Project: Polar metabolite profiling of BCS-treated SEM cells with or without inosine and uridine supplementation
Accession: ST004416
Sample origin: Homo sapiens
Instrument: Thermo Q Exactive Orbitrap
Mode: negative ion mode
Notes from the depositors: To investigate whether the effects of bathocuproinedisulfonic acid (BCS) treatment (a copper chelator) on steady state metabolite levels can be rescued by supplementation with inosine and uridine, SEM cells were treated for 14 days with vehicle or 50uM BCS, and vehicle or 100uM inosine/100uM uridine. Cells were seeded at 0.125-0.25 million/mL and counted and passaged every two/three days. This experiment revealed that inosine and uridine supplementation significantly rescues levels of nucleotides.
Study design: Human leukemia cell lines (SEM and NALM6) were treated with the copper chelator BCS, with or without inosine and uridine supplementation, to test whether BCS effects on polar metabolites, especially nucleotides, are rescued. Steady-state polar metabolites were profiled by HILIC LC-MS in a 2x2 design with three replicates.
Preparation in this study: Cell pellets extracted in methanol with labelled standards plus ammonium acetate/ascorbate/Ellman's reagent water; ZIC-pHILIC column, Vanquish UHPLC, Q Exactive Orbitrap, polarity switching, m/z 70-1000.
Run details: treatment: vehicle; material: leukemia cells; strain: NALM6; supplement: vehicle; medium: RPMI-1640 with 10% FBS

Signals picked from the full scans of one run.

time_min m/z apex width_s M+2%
6.99 355.052 3.4e6 28 -
6.99 101.025 2.3e6 59 -
6.99 369.013 2.2e6 17 -
7.07 136.035 7.0e6 15 -
7.07 87.009 1.9e6 6 -
7.11 174.042 3.2e6 35 -
7.15 87.009 2.7e6 5 -
7.19 365.993 1.1e7 21 4
7.21 115.005 3.7e6 6 -
7.22 381.048 2.5e6 29 -
7.24 309.046 7.7e6 33 -
7.24 94.981 3.3e6 59 -
7.26 144.008 2.7e6 33 -
7.32 351.038 2.5e6 20 -
7.32 99.009 2.2e6 16 -
7.32 317.032 2.1e6 26 -
7.34 87.009 4.3e6 12 -
7.38 171.008 2.1e6 15 -
7.40 99.009 2.8e6 6 -
7.40 71.014 2.0e6 18 -
7.45 363.038 8.0e6 39 4
7.45 362.041 2.5e6 33 -
7.49 129.021 1.2e7 30 -
7.49 99.009 3.3e6 5 -
7.49 345.027 2.5e6 23 -
7.49 145.062 1.9e6 3 -
7.53 87.009 8.7e6 11 -
7.53 145.009 5.9e6 11 -
7.55 145.007 2.5e6 11 -
7.57 291.036 1.5e7 14 3
7.57 145.021 7.0e6 22 -
7.57 292.072 5.5e6 21 -
7.57 242.080 4.6e6 18 -
7.59 321.046 2.2e6 24 -
7.59 294.069 1.9e6 16 -
7.61 145.015 9.9e8 21 1
7.61 87.009 1.1e7 5 -
7.61 180.992 9.5e6 19 36
7.61 71.014 5.6e6 22 -
7.61 337.041 5.1e6 22 5
7.61 319.048 2.8e6 40 -
7.63 175.016 2.1e6 21 -
7.65 231.051 4.0e6 14 -
7.67 331.072 3.2e6 37 -
7.68 115.005 3.1e7 23 -
7.68 87.009 1.2e7 7 -
7.68 214.997 4.3e6 18 34
7.68 161.010 3.2e6 33 -
7.72 165.041 2.3e8 9 1
7.72 226.997 5.2e7 15 33
7.72 129.021 2.7e7 19 -
7.72 339.074 2.0e7 11 22
7.72 173.010 1.4e7 20 29
7.72 365.053 1.1e7 15 -
7.72 337.058 9.0e6 17 -
7.72 99.009 6.8e6 15 -
7.72 309.063 5.8e6 16 82
7.72 195.052 5.4e6 11 -
7.72 96.970 5.4e6 31 -
7.72 338.078 4.9e6 11 -
7.72 323.062 4.1e6 24 -
7.72 364.057 2.6e6 15 -
7.72 383.047 2.4e6 14 -
7.72 278.998 2.3e6 13 -
7.72 357.067 2.1e6 10 -
7.72 336.062 2.0e6 18 -
7.74 143.000 1.8e7 14 -
7.74 147.031 9.6e6 68 -
7.74 208.986 7.9e6 16 31
7.74 175.018 5.1e6 13 -
7.76 226.013 2.0e6 28 -
7.76 98.967 1.9e6 38 -
7.80 349.058 5.9e6 22 -
7.80 339.057 4.1e6 34 -
7.80 175.032 3.7e6 14 -
7.84 265.056 4.8e6 18 -
7.84 168.014 3.1e6 13 -
7.86 88.040 2.2e6 16 -
7.88 139.986 1.9e6 22 -
7.93 124.009 3.4e6 5 -
7.95 435.078 3.1e6 17 -
7.97 145.063 6.6e6 6 -
7.97 249.025 3.2e6 48 -
7.97 662.103 2.6e6 10 -
7.97 151.005 2.4e6 10 -
7.97 540.053 1.9e6 14 -
7.99 169.015 4.6e6 10 -
7.99 347.043 3.1e6 10 18
8.01 245.030 6.5e6 14 -
8.03 375.038 1.6e7 9 -
8.03 393.048 2.7e6 8 -
8.03 94.981 2.3e6 28 -
8.03 429.048 2.0e6 7 -
8.03 838.140 1.9e6 13 -
8.07 176.029 2.3e8 5 -
8.09 101.025 5.1e6 25 -
8.11 124.009 1.0e8 15 -
8.11 300.039 4.3e7 16 5
8.11 119.036 4.0e6 10 -
8.12 126.004 3.7e6 16 -
8.12 86.001 2.5e6 7 -
8.14 175.017 3.4e7 9 -
8.14 174.018 1.4e7 34 -
8.14 143.000 8.4e6 41 -
8.14 406.008 3.4e6 40 -
8.16 174.961 7.2e6 14 -
8.16 71.014 5.7e6 9 -
8.16 249.022 3.1e6 9 -
8.18 119.036 2.2e6 11 -
8.20 175.020 1.2e8 3 -
8.20 175.018 4.6e7 25 -
8.20 174.963 1.9e7 8 -
8.20 391.033 4.7e6 18 -
8.20 125.012 2.2e6 13 -
8.22 116.008 6.3e6 33 -
8.22 322.021 2.4e6 21 -
8.24 175.048 3.8e6 21 -
8.26 127.005 1.3e7 13 -
8.26 71.014 6.1e6 6 -
8.26 169.993 3.2e6 68 -
8.28 175.026 5.4e9 31 1
8.28 115.005 1.2e8 23 -
8.28 213.982 1.1e7 68 -
8.28 112.989 5.6e6 46 -
8.28 253.002 2.8e6 25 -
8.28 375.003 2.7e6 16 -
8.28 176.020 2.7e6 17 -
8.28 212.999 1.9e6 29 -
8.30 359.043 5.4e7 39 4
8.30 211.002 4.3e6 31 -
8.30 86.001 4.3e6 11 -
8.32 174.993 3.2e6 15 -
8.32 175.055 2.3e6 34 -
8.34 351.057 1.6e8 29 3
8.34 87.009 3.3e7 11 -
8.34 358.046 1.3e7 39 -
8.34 176.022 3.1e6 28 -
8.34 131.036 2.0e6 33 -
8.35 174.964 1.6e7 17 -
8.35 175.089 1.4e7 18 -
8.35 83.014 2.1e6 38 -
8.35 393.013 1.9e6 15 -
8.35 257.981 1.9e6 95 -
8.37 175.033 7.5e7 25 -
8.37 175.031 5.1e7 6 -
8.37 175.035 4.1e7 5 -
8.37 113.026 8.6e6 31 -
8.41 373.039 1.0e7 33 -
8.43 175.086 1.1e7 7 -
8.43 175.001 5.4e6 8 -
8.45 146.047 2.2e7 5 -
8.45 176.023 8.8e6 6 -
8.49 199.983 2.8e6 41 -
8.51 534.122 1.2e7 11 9
8.53 155.000 4.2e6 55 -
8.53 147.050 1.8e6 13 -
8.55 197.987 4.7e7 51 -
8.55 111.010 6.7e6 63 -
8.55 128.037 5.8e6 28 -
8.55 390.080 5.0e6 13 -
8.55 182.010 3.9e6 118 -
8.56 175.030 5.4e7 5 -
8.56 129.021 1.5e7 34 -
8.56 175.038 7.5e6 7 -
8.56 229.977 2.3e6 44 -
8.56 157.015 2.3e6 36 -
8.58 175.033 2.5e7 6 -
8.58 124.009 6.6e6 11 -
8.58 321.046 2.6e6 21 -
8.60 408.059 3.7e6 13 -
8.62 277.056 9.0e6 33 -
8.62 368.055 3.6e6 49 -
8.62 305.051 2.5e6 29 -
8.62 573.030 1.9e6 11 -
8.64 175.018 1.1e7 11 -
8.64 175.015 5.1e6 11 -
8.64 214.049 4.5e6 15 -
8.64 175.013 2.5e6 14 -
8.64 461.074 2.2e6 29 -
8.68 138.021 2.7e6 38 -
8.70 153.998 2.3e7 18 -
8.70 174.966 2.9e6 8 -
8.72 503.054 3.7e7 15 7
8.72 304.061 1.4e7 15 6
8.72 506.058 1.0e7 15 10
8.72 307.065 4.7e6 14 7
8.77 75.009 5.6e6 5 -
8.77 347.039 4.5e6 13 17
8.77 99.009 3.8e6 11 -
8.77 132.032 1.8e6 17 -
8.81 374.041 6.0e6 32 -
8.81 171.008 4.8e6 9 -
8.81 89.024 2.1e6 22 -
8.83 435.078 1.0e7 17 -
8.85 127.005 4.9e6 16 -
8.89 75.009 8.4e6 7 -
8.91 89.024 1.9e6 10 -
8.93 375.038 2.1e7 32 -
8.95 319.031 2.0e6 15 -
8.97 99.009 3.5e6 8 -
